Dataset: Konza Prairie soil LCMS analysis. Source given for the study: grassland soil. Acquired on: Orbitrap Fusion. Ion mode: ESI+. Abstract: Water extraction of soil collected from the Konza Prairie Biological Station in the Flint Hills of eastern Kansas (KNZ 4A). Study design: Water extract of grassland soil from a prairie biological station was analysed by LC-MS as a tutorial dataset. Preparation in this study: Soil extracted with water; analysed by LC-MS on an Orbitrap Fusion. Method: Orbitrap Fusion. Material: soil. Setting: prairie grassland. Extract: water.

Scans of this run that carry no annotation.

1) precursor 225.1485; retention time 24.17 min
#Mass | INTENSITY
82.9861 | 20
95.0943 | 32
98.9312 | 18
105.0258 | 49
108.9826 | 52
120.9997 | 30
122.9145 | 52
133.0269 | 34
135.0995 | 23
137.1497 | 57
146.9856 | 35
148.9970 | 55
150.9881 | 40
161.0706 | 25
164.9119 | 52
179.0666 | 57
182.8938 | 29
189.1219 | 25
192.9565 | 22
196.9503 | 100
207.1181 | 69
211.0697 | 63

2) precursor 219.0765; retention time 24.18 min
#Mass | INTENSITY
54.9380 | 17
83.0245 | 15
100.9800 | 18
105.0974 | 21
108.9851 | 17
121.0495 | 20
127.1345 | 19
129.8977 | 100
131.0015 | 26
132.0566 | 85
144.9729 | 24
146.0153 | 32
156.9723 | 30
157.9843 | 52
158.9939 | 37
163.0106 | 16
173.1537 | 29
174.0274 | 15
187.0922 | 12
201.0311 | 37
203.0297 | 35
205.0190 | 21

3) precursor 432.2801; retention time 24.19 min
#Mass | INTENSITY
69.9895 | 9
89.0687 | 100
98.9066 | 7
127.0334 | 12
132.9617 | 95
175.0577 | 32
177.0386 | 25
182.0093 | 6
225.0825 | 12
241.1175 | 16
251.1064 | 7
265.0685 | 8
286.1168 | 7
294.9254 | 6
311.2478 | 7
312.3052 | 7
353.2121 | 8
354.0801 | 7
370.2376 | 10
396.0285 | 7
414.1589 | 8
415.1179 | 10

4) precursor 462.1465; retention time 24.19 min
#Mass | INTENSITY
90.9719 | 9
105.1227 | 4
140.9883 | 9
148.8882 | 20
159.0352 | 5
166.9398 | 13
225.0241 | 9
324.9065 | 8
341.0286 | 54
342.8915 | 5
358.9142 | 100
429.0537 | 4

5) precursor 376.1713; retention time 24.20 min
#Mass | INTENSITY
74.0080 | 14
83.8830 | 17
88.0072 | 21
102.0357 | 12
116.0090 | 16
128.9554 | 16
133.9468 | 28
141.0059 | 15
170.0608 | 10
195.1043 | 6
197.2054 | 95
201.1026 | 25
210.9644 | 6
215.1972 | 100
217.1045 | 5
225.1631 | 8
242.1721 | 5
243.1439 | 6
247.1065 | 6
253.9592 | 5
316.0381 | 12
331.9128 | 8

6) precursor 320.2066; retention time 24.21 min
#Mass | INTENSITY
88.0146 | 13
95.0623 | 11
96.9748 | 69
98.9234 | 53
101.0275 | 31
107.0616 | 15
111.0629 | 13
113.0771 | 100
115.0197 | 16
123.0682 | 40
124.0595 | 19
125.1193 | 13
126.9938 | 38
133.0833 | 13
137.0270 | 12
138.0582 | 12
139.1087 | 32
156.9891 | 12
158.1610 | 17
166.9466 | 16
213.0310 | 15
288.1286 | 24

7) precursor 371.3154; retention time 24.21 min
#Mass | INTENSITY
56.8933 | 16
70.9673 | 19
85.0296 | 11
100.9593 | 69
110.9309 | 100
129.0105 | 64
143.0314 | 19
146.8944 | 32
148.8965 | 10
159.1058 | 32
160.1131 | 28
178.0470 | 10
190.8156 | 11
195.8592 | 14
213.1355 | 12
227.1438 | 17
240.1628 | 12
268.0420 | 15
282.2432 | 10
285.0696 | 11
293.9911 | 10
321.1197 | 9

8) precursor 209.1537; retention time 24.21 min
#Mass | INTENSITY
83.0879 | 34
84.9953 | 28
92.9753 | 42
95.0468 | 65
98.9525 | 26
105.0061 | 46
107.0587 | 98
108.9845 | 60
121.0281 | 100
123.1535 | 65
131.1104 | 42
132.9697 | 69
134.9619 | 67
137.0546 | 55
147.0216 | 26
148.9873 | 61
150.9521 | 40
163.0151 | 32
177.0307 | 50
181.0114 | 44
191.0621 | 84
194.9951 | 32

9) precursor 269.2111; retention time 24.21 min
#Mass | INTENSITY
56.9480 | 42
80.9881 | 44
83.0369 | 28
85.0214 | 54
95.0188 | 50
109.1257 | 65
111.0648 | 28
121.0434 | 38
122.9605 | 54
133.0253 | 29
134.9960 | 43
137.0689 | 39
145.0865 | 33
149.0588 | 47
150.9822 | 33
151.9950 | 48
153.0158 | 100
163.0796 | 32
215.0921 | 28
222.9999 | 55
233.1648 | 29
237.0000 | 67

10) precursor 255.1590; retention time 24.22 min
#Mass | INTENSITY
66.9470 | 27
68.9629 | 16
83.0515 | 13
94.9611 | 54
97.0095 | 50
107.0267 | 31
109.1111 | 17
120.9951 | 27
122.9626 | 73
125.0396 | 17
135.0602 | 16
136.9272 | 34
138.9840 | 35
161.1014 | 19
162.9518 | 24
179.0260 | 31
190.9857 | 16
195.0916 | 24
208.9004 | 25
223.0037 | 39
224.9240 | 100
227.0435 | 20

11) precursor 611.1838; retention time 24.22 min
#Mass | INTENSITY
91.1111 | 11
99.0180 | 6
134.9681 | 14
136.0077 | 9
152.9895 | 39
153.9686 | 17
167.1884 | 13
220.9876 | 33
222.1490 | 23
225.0764 | 11
238.8979 | 25
239.9926 | 16
242.0488 | 7
281.9552 | 26
284.3183 | 11
285.0196 | 43
286.0641 | 60
323.8784 | 9
345.9359 | 12
354.9805 | 46
356.1170 | 100
419.7451 | 20

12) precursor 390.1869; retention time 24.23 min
#Mass | INTENSITY
83.8650 | 16
86.0355 | 30
102.0817 | 21
129.0611 | 15
130.0905 | 23
140.9127 | 6
148.0005 | 50
170.0542 | 5
197.0430 | 89
215.0756 | 100
225.0747 | 4
284.9140 | 7
355.0308 | 10

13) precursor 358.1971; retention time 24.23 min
#Mass | INTENSITY
69.9181 | 11
85.9358 | 31
99.9498 | 6
102.0235 | 14
116.0008 | 70
128.8880 | 16
158.1069 | 5
170.1070 | 11
197.0435 | 31
215.0546 | 100
358.1923 | 8

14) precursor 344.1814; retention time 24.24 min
#Mass | INTENSITY
69.9989 | 16
74.0213 | 4
85.9863 | 13
115.9791 | 74
133.0902 | 6
141.0133 | 8
155.0272 | 4
156.0666 | 19
183.1077 | 11
201.0034 | 100
237.0078 | 6
325.9848 | 5
327.0131 | 11

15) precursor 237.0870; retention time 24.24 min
#Mass | INTENSITY
93.0853 | 5
94.0203 | 6
122.9871 | 8
129.9615 | 56
130.9958 | 6
132.0094 | 73
133.0728 | 7
137.0204 | 5
144.9138 | 7
146.0292 | 31
156.0027 | 6
156.9722 | 45
158.0303 | 100
172.9563 | 13
173.9977 | 20
174.9927 | 17
177.0919 | 5
193.1713 | 5
202.0157 | 12
205.0101 | 7
219.0704 | 35
222.9229 | 12

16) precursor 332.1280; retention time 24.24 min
#Mass | INTENSITY
73.9798 | 12
88.0045 | 11
106.9745 | 8
109.1256 | 14
111.9942 | 9
141.0514 | 11
148.9334 | 27
159.0787 | 11
195.2289 | 9
202.9549 | 8
209.0226 | 13
223.0378 | 30
224.9519 | 48
226.0098 | 10
227.0149 | 28
236.0098 | 56
236.9973 | 100
272.0161 | 39
273.0827 | 19
299.0040 | 16
300.1510 | 16
314.0509 | 11

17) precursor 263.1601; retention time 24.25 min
#Mass | INTENSITY
81.0495 | 16
83.0394 | 24
84.8717 | 17
86.0300 | 20
95.1062 | 17
97.8925 | 14
104.9401 | 14
108.9458 | 12
116.9109 | 13
125.0632 | 60
129.1395 | 13
137.0437 | 15
171.0357 | 15
174.9268 | 18
177.1307 | 14
198.8580 | 56
202.9213 | 100
217.0661 | 66
221.1420 | 22
230.9768 | 44
245.1847 | 31
249.1991 | 18

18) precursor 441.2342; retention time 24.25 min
#Mass | INTENSITY
69.9312 | 61
85.9598 | 15
97.9961 | 5
116.0314 | 7
126.0698 | 8
167.1618 | 5
183.0567 | 38
186.8988 | 5
194.9564 | 6
201.0745 | 9
211.1121 | 19
213.0267 | 28
227.1017 | 11
231.0725 | 100
244.8067 | 7
286.9828 | 5
294.2506 | 6
304.1372 | 7
328.0744 | 88
342.1171 | 9
423.2812 | 7
424.2800 | 6

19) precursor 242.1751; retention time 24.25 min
#Mass | INTENSITY
84.0192 | 5
100.0292 | 8
110.9511 | 8
128.0314 | 4
130.1375 | 9
142.1046 | 100
150.9805 | 10
168.9717 | 10
184.1268 | 21
186.1662 | 51
196.0449 | 6

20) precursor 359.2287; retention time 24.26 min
#Mass | INTENSITY
86.0500 | 11
86.9998 | 14
103.9431 | 8
116.0205 | 23
117.0858 | 14
128.9551 | 9
152.9880 | 11
153.9314 | 71
170.0969 | 11
172.0308 | 100
189.1667 | 22
197.0553 | 11
198.1629 | 7
215.1229 | 23
216.0576 | 56
257.0482 | 65
274.2298 | 9
295.2123 | 12
299.1097 | 12
313.0759 | 9
327.1136 | 22
342.3737 | 10

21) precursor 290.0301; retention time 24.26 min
#Mass | INTENSITY
84.9761 | 5
94.9428 | 8
97.0164 | 11
103.0679 | 7
108.9658 | 6
114.9906 | 11
116.0404 | 5
122.9447 | 7
129.0292 | 4
138.8559 | 5
173.0479 | 5
174.0341 | 6
184.1908 | 4
185.0313 | 6
197.0655 | 5
211.9704 | 5
225.9020 | 5
237.0133 | 5
258.0627 | 8
270.0283 | 26
272.1058 | 5
287.9719 | 100

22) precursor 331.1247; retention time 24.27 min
#Mass | INTENSITY
70.9965 | 5
137.9132 | 6
189.9715 | 6
208.0020 | 14
225.9794 | 16
235.0295 | 33
236.0019 | 100
254.1059 | 6
260.0422 | 5
271.0468 | 25
272.0731 | 16
289.1003 | 9

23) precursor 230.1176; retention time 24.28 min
#Mass | INTENSITY
109.0977 | 16
117.0757 | 10
125.0909 | 9
128.9813 | 59
139.0276 | 11
142.9651 | 12
144.9396 | 11
149.0711 | 21
152.0331 | 25
155.0069 | 12
158.0163 | 60
166.9543 | 14
169.9447 | 17
170.9726 | 24
171.9937 | 16
173.0092 | 17
184.0583 | 100
185.0847 | 15
186.0670 | 19
195.1516 | 11
202.1740 | 27
212.1971 | 10

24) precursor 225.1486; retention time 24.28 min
#Mass | INTENSITY
69.0102 | 25
80.9067 | 21
83.0296 | 16
93.0194 | 24
95.0243 | 47
105.0280 | 31
106.9997 | 32
109.0899 | 34
119.0493 | 43
121.1207 | 25
123.0551 | 29
133.0296 | 15
137.0166 | 48
147.0348 | 38
149.0086 | 21
151.0387 | 100
161.0162 | 30
164.9344 | 20
178.9549 | 36
189.1163 | 36
196.8951 | 58
207.0625 | 68

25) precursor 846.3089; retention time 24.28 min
#Mass | INTENSITY
84.9674 | 37
96.9637 | 16
108.9313 | 10
127.0808 | 24
144.9350 | 100
146.8541 | 4
162.9460 | 17
170.1060 | 5
246.9534 | 7
271.1037 | 7
272.7614 | 7
285.2712 | 7
325.0258 | 4
366.0278 | 7
384.3757 | 11

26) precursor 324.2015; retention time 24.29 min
#Mass | INTENSITY
54.9408 | 19
59.0317 | 13
68.9113 | 21
80.9284 | 14
84.9733 | 11
95.0560 | 38
96.9910 | 67
98.9961 | 31
100.0171 | 13
101.0179 | 21
111.0856 | 15
113.0032 | 41
121.0724 | 12
122.9350 | 33
130.9683 | 100
149.9044 | 12
152.0305 | 30
224.9607 | 10
242.9717 | 18
261.1617 | 10
292.1903 | 24
306.0452 | 12

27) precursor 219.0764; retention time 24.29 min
#Mass | INTENSITY
69.1003 | 19
84.9067 | 18
94.9572 | 30
106.9969 | 17
108.9981 | 23
127.0321 | 17
129.9377 | 64
131.0508 | 17
131.9144 | 100
141.0435 | 23
142.9157 | 19
146.0970 | 23
147.0482 | 19
157.0181 | 49
157.9672 | 35
158.9874 | 26
160.1195 | 17
173.0382 | 18
173.9791 | 28
201.0029 | 29
203.2499 | 22
205.9840 | 16

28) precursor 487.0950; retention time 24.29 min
#Mass | INTENSITY
140.0477 | 100
167.9454 | 31
168.9722 | 34
197.0065 | 16
198.1974 | 12
206.0597 | 12
208.1195 | 16
215.0215 | 86
239.8413 | 11
242.0306 | 14
243.0813 | 99
276.1609 | 12
281.9280 | 20
286.9912 | 15
304.3291 | 12
314.2095 | 12
319.1447 | 12
327.0284 | 13
354.0319 | 22
356.0254 | 18
460.2078 | 12
469.0184 | 14

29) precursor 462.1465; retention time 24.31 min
#Mass | INTENSITY
72.9245 | 8
90.9210 | 13
140.8611 | 10
148.9700 | 19
158.8385 | 5
225.0216 | 9
324.9926 | 11
340.9322 | 48
358.9184 | 100
359.6653 | 6
428.9435 | 4

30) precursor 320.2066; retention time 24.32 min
#Mass | INTENSITY
56.9092 | 10
70.8815 | 10
82.9046 | 9
93.0872 | 11
94.9911 | 16
96.9751 | 55
98.9668 | 68
101.0213 | 14
107.0099 | 9
109.1311 | 18
111.0089 | 13
112.9714 | 100
120.9985 | 11
123.0057 | 39
125.0394 | 22
127.0831 | 30
139.0124 | 20
149.1876 | 13
151.1156 | 9
157.9781 | 16
175.0171 | 16
187.2130 | 10

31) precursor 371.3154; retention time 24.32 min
#Mass | INTENSITY
70.9184 | 20
84.9991 | 9
101.0893 | 44
111.0109 | 60
127.9152 | 10
128.8910 | 100
143.0421 | 10
147.0765 | 51
159.0521 | 17
159.9666 | 26
162.9745 | 9
210.9963 | 8
214.9240 | 10
221.0565 | 10
228.0067 | 11
233.0351 | 10
268.2406 | 18
279.1259 | 11
280.0024 | 10
284.9861 | 9
307.1531 | 20
320.9297 | 13

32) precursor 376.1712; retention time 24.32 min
#Mass | INTENSITY
69.0375 | 11
74.0570 | 46
85.9915 | 62
87.9508 | 24
101.9695 | 24
116.0049 | 18
129.0767 | 19
134.0259 | 33
140.9763 | 13
167.0421 | 19
185.0298 | 21
195.1505 | 11
197.0075 | 82
201.0800 | 39
215.0938 | 100
225.1413 | 10
232.0309 | 10
312.9057 | 9
323.1473 | 14
341.1116 | 9
344.1512 | 12
358.2038 | 9

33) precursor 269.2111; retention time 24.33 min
#Mass | INTENSITY
66.9210 | 34
80.9158 | 39
84.9203 | 26
95.0552 | 49
97.0003 | 38
105.0922 | 32
106.9679 | 30
109.0348 | 68
112.9817 | 31
121.1499 | 48
123.0132 | 28
133.0722 | 32
134.9584 | 33
136.9816 | 33
151.9869 | 48
152.9936 | 100
162.8752 | 31
168.9432 | 26
176.9771 | 26
223.1376 | 53
233.1611 | 29
236.9669 | 54

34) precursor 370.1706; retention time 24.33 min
#Mass | INTENSITY
56.9561 | 18
74.0059 | 5
84.9187 | 44
100.0572 | 11
131.0836 | 8
140.9653 | 25
159.0262 | 100
165.0649 | 5
210.9398 | 4
223.0494 | 5
264.9384 | 7
278.8124 | 5
281.2688 | 5
307.0584 | 4
328.1141 | 5
352.0431 | 5

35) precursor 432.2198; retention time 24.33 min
#Mass | INTENSITY
89.0174 | 60
99.0846 | 17
113.8902 | 14
132.9567 | 62
137.0511 | 14
156.8949 | 16
157.9236 | 21
174.9850 | 100
181.9879 | 15
228.9641 | 14
241.1302 | 36
242.1646 | 18
285.2142 | 14
314.1872 | 16
315.0826 | 14
352.9894 | 24
354.1694 | 24
368.0324 | 22
372.0509 | 25
385.9449 | 17
414.2669 | 36
415.1322 | 22

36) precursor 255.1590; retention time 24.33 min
#Mass | INTENSITY
69.0221 | 14
80.9422 | 13
95.0713 | 51
97.0088 | 24
99.0406 | 16
109.0354 | 34
119.1501 | 21
121.1305 | 13
122.9864 | 56
137.0972 | 36
139.1230 | 18
145.1113 | 22
149.0400 | 13
159.1637 | 20
163.0661 | 21
177.1551 | 21
179.0551 | 16
208.9391 | 16
223.0440 | 42
224.9696 | 100
237.0916 | 17
255.1552 | 25

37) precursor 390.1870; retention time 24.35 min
#Mass | INTENSITY
84.0556 | 13
86.0345 | 33
87.9447 | 7
102.0171 | 21
128.9667 | 15
129.9967 | 16
147.9762 | 45
170.0499 | 8
196.0675 | 8
197.0751 | 85
212.9527 | 4
215.0198 | 100
261.0317 | 5
284.9818 | 4
308.0244 | 4
355.0870 | 22

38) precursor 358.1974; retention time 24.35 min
#Mass | INTENSITY
83.9261 | 6
86.0162 | 32
87.0656 | 7
88.1042 | 11
99.0983 | 6
99.9621 | 11
110.0182 | 7
110.9599 | 6
115.9918 | 68
128.8254 | 21
152.9240 | 8
157.9924 | 14
158.9055 | 8
166.8902 | 6
170.0320 | 10
197.0614 | 39
199.0208 | 7
207.0049 | 7
215.0700 | 100
221.0413 | 8
270.9123 | 6
307.8425 | 8

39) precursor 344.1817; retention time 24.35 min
#Mass | INTENSITY
86.0826 | 17
87.9586 | 7
100.0596 | 7
115.9601 | 100
132.9317 | 5
141.0141 | 15
156.0299 | 11
183.1427 | 6
201.0150 | 100
213.1199 | 4
237.1272 | 11
241.0032 | 5
300.1545 | 7
311.9825 | 8
326.1210 | 6
327.1209 | 25

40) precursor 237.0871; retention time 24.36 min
#Mass | INTENSITY
80.9675 | 8
95.0871 | 8
123.0527 | 8
129.9797 | 77
132.0133 | 67
133.0591 | 12
137.0286 | 10
145.8949 | 54
147.0555 | 10
148.9974 | 9
157.0255 | 48
157.9772 | 100
159.0556 | 12
162.9959 | 14
173.1066 | 18
173.9988 | 26
175.0497 | 13
177.0385 | 12
201.8592 | 11
205.1430 | 22
218.9792 | 51
223.1385 | 29

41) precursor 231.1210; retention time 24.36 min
#Mass | INTENSITY
95.0580 | 13
109.0838 | 18
112.1358 | 15
124.9579 | 15
129.1102 | 25
129.9298 | 32
135.0164 | 12
145.0915 | 11
146.0409 | 12
152.0803 | 13
152.9329 | 12
158.0598 | 19
158.9720 | 47
170.9732 | 31
172.1156 | 40
173.2137 | 12
174.0717 | 19
185.0271 | 100
186.0323 | 23
187.0630 | 19
199.0801 | 23
203.0014 | 23

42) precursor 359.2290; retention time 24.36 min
#Mass | INTENSITY
82.9927 | 4
85.9951 | 8
103.9735 | 15
116.0308 | 12
128.9892 | 5
130.1331 | 6
154.0089 | 46
171.9552 | 100
189.1092 | 12
197.0507 | 8
215.0619 | 6
216.1402 | 15
230.0171 | 6
257.1384 | 39
274.1862 | 7
295.0258 | 5
299.0923 | 7
315.1334 | 4
327.0078 | 15
359.2310 | 9

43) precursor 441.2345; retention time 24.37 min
#Mass | INTENSITY
69.9045 | 89
85.9702 | 18
115.9995 | 32
177.9169 | 12
183.0524 | 71
211.2226 | 34
213.1069 | 41
229.0882 | 22
230.0272 | 14
231.0595 | 100
241.0295 | 16
253.0228 | 9
280.1707 | 10
282.7935 | 16
305.1930 | 12
307.1398 | 12
325.8895 | 12
328.1955 | 95
338.4209 | 11
377.2407 | 20
390.9417 | 11
397.1085 | 11

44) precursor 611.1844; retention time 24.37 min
#Mass | INTENSITY
72.9246 | 20
96.9832 | 40
116.9543 | 15
134.9336 | 59
136.0603 | 24
148.9695 | 31
149.9320 | 13
153.0020 | 44
153.9943 | 18
221.1252 | 37
222.0135 | 14
224.9879 | 16
238.9727 | 57
284.9825 | 73
286.1440 | 49
298.9716 | 43
299.9397 | 46
300.7879 | 13
355.1285 | 62
355.9910 | 100
415.0387 | 19
416.0806 | 22

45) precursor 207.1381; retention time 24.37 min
#Mass | INTENSITY
68.9105 | 38
70.9254 | 45
80.9999 | 36
83.0255 | 17
91.0165 | 21
95.0305 | 40
105.0472 | 38
107.0443 | 33
109.0729 | 51
119.0486 | 40
121.0073 | 27
122.1227 | 15
123.0572 | 66
132.9152 | 18
134.9861 | 20
136.9846 | 100
144.9943 | 21
146.8845 | 40
149.0596 | 85
161.1152 | 23
165.1183 | 19
189.0235 | 15

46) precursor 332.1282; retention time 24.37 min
#Mass | INTENSITY
123.0492 | 28
139.0051 | 34
149.0618 | 53
151.0070 | 23
154.9998 | 25
168.9467 | 41
174.9577 | 22
185.1433 | 28
187.0746 | 25
192.9305 | 25
195.1100 | 43
212.9021 | 26
223.0600 | 27
224.9515 | 36
227.0444 | 30
236.0067 | 45
236.9989 | 100
261.3191 | 22
268.0403 | 34
272.1494 | 58
282.1794 | 21
300.0659 | 34

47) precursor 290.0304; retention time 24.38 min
#Mass | INTENSITY
56.9202 | 5
87.9494 | 8
96.9386 | 8
103.0930 | 6
109.0845 | 8
123.0159 | 7
172.0830 | 5
173.9055 | 7
178.9550 | 5
181.0593 | 8
185.9503 | 7
195.1373 | 6
197.9737 | 5
214.0933 | 5
219.0339 | 7
229.9732 | 8
244.1306 | 8
247.9885 | 5
249.9812 | 5
269.9131 | 28
271.9979 | 5
287.9689 | 100

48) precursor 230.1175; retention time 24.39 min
#Mass | INTENSITY
105.0134 | 10
115.0590 | 7
117.1139 | 12
129.0425 | 57
143.0293 | 14
145.0677 | 15
149.1285 | 10
151.9792 | 26
155.0114 | 12
156.0064 | 8
157.9913 | 66
167.0665 | 9
170.0902 | 15
171.0114 | 30
172.0550 | 21
172.9970 | 29
184.0211 | 100
185.0316 | 21
186.1169 | 19
195.0428 | 7
202.0611 | 33
212.1319 | 8

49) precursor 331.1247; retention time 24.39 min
#Mass | INTENSITY
69.9662 | 4
95.0693 | 5
112.0250 | 4
148.9519 | 4
189.9839 | 9
207.9026 | 9
225.9938 | 13
235.0065 | 30
235.9677 | 100
254.0221 | 6
267.9762 | 7
271.0509 | 23
271.9733 | 18
289.0066 | 10
295.2828 | 5

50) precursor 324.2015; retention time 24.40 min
#Mass | INTENSITY
56.8956 | 13
66.9040 | 18
69.0074 | 11
83.0074 | 25
84.9794 | 15
95.0180 | 75
97.0364 | 84
98.9420 | 30
100.9992 | 30
110.9888 | 15
112.9717 | 36
121.0901 | 12
122.9239 | 20
130.9914 | 100
136.9756 | 13
141.0491 | 24
150.0704 | 11
178.9946 | 14
232.9978 | 11
275.2314 | 11
292.0341 | 12
306.0990 | 10

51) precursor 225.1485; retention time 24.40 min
#Mass | INTENSITY
68.9752 | 12
81.0022 | 12
82.9969 | 10
93.0227 | 21
94.9879 | 18
105.0275 | 21
106.9786 | 20
108.9524 | 15
119.0239 | 18
121.0054 | 12
123.0508 | 15
133.1203 | 12
135.1638 | 9
137.0366 | 9
147.0154 | 20
148.9686 | 10
151.0883 | 100
161.1105 | 17
164.9601 | 13
178.9827 | 11
196.9052 | 9
207.0879 | 15

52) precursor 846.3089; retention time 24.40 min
#Mass | INTENSITY
71.0070 | 5
84.9591 | 29
90.9499 | 5
97.0606 | 22
116.0441 | 6
127.0641 | 49
144.8380 | 100
162.8363 | 9
175.0789 | 7
271.7284 | 5
324.9899 | 8
328.0677 | 6
331.6945 | 6
406.1650 | 18
468.9677 | 6

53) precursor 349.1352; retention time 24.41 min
#Mass | INTENSITY
112.0385 | 9
116.1291 | 17
130.0291 | 4
134.8614 | 4
158.0324 | 10
173.0036 | 8
175.0899 | 100
197.0913 | 6
209.9299 | 5
212.9235 | 5
226.1629 | 7
235.1486 | 7
235.9693 | 13
245.0141 | 13
257.0215 | 6
260.0178 | 5
267.9967 | 6
271.9943 | 8
289.2552 | 8
303.1281 | 6
317.1111 | 11
331.0934 | 8

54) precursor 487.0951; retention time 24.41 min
#Mass | INTENSITY
139.9184 | 100
167.8330 | 90
168.8741 | 20
175.9414 | 17
189.1537 | 17
197.0494 | 19
198.0977 | 33
215.0214 | 64
216.0618 | 17
243.0365 | 71
243.9512 | 19
257.2077 | 21
276.8742 | 18
324.1497 | 18
327.2100 | 16
329.1138 | 20
334.7054 | 26
367.0172 | 35
369.8480 | 27
381.1228 | 21
421.1830 | 18
437.1170 | 21

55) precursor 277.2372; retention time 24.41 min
#Mass | INTENSITY
68.8911 | 100
80.9006 | 59
86.9613 | 5
95.1134 | 15
98.9911 | 5
137.1715 | 10
157.0336 | 4
202.8815 | 5

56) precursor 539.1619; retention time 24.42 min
#Mass | INTENSITY
149.0495 | 54
150.9094 | 14
166.8719 | 19
168.0596 | 19
223.0024 | 16
224.9884 | 15
282.0677 | 37
283.0823 | 48
284.0361 | 22
298.6949 | 24
299.9197 | 100
300.8965 | 81
302.0176 | 85
310.2635 | 14
343.0402 | 31
345.0139 | 13
346.1575 | 19
346.9414 | 26
348.0475 | 14
360.9766 | 34
417.1260 | 21
418.0703 | 22

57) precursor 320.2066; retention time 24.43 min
#Mass | INTENSITY
70.9669 | 16
73.9715 | 12
81.0691 | 9
95.0588 | 17
97.0753 | 62
98.9465 | 90
101.0563 | 19
107.0871 | 14
109.0305 | 32
110.9512 | 15
112.9881 | 100
122.9518 | 58
125.1032 | 17
126.9855 | 39
139.0952 | 24
147.0443 | 16
149.0381 | 12
151.0119 | 10
167.1199 | 23
170.1329 | 12
179.1520 | 9
206.8206 | 15

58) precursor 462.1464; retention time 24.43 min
#Mass | INTENSITY
73.0422 | 11
91.0059 | 14
148.9472 | 20
166.8238 | 7
225.0896 | 9
325.0269 | 11
340.9853 | 44
358.2115 | 9
358.8976 | 100
359.6849 | 5
360.8323 | 6
429.0063 | 5

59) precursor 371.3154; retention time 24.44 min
#Mass | INTENSITY
71.0464 | 29
86.0708 | 9
91.0256 | 7
101.0974 | 56
111.0197 | 49
129.0415 | 100
142.9999 | 11
147.0116 | 43
159.0908 | 15
160.0252 | 9
189.8069 | 8
211.0727 | 10
224.1424 | 10
237.0251 | 14
268.2292 | 23
273.1437 | 9
285.0467 | 17
298.9631 | 8
307.2741 | 9
336.0790 | 11
339.9283 | 8
343.1859 | 8

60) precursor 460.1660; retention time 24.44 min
#Mass | INTENSITY
84.9546 | 61
96.9842 | 18
100.9696 | 79
119.0936 | 28
126.9742 | 72
144.8295 | 100
148.0228 | 15
148.9579 | 13
186.9194 | 12
203.0338 | 11
213.0691 | 13
214.0735 | 13
220.2396 | 17
227.1880 | 20
245.1179 | 38
251.0069 | 11
263.0559 | 25
348.9978 | 10
362.8286 | 12
370.1524 | 13
428.9945 | 10
442.2731 | 13
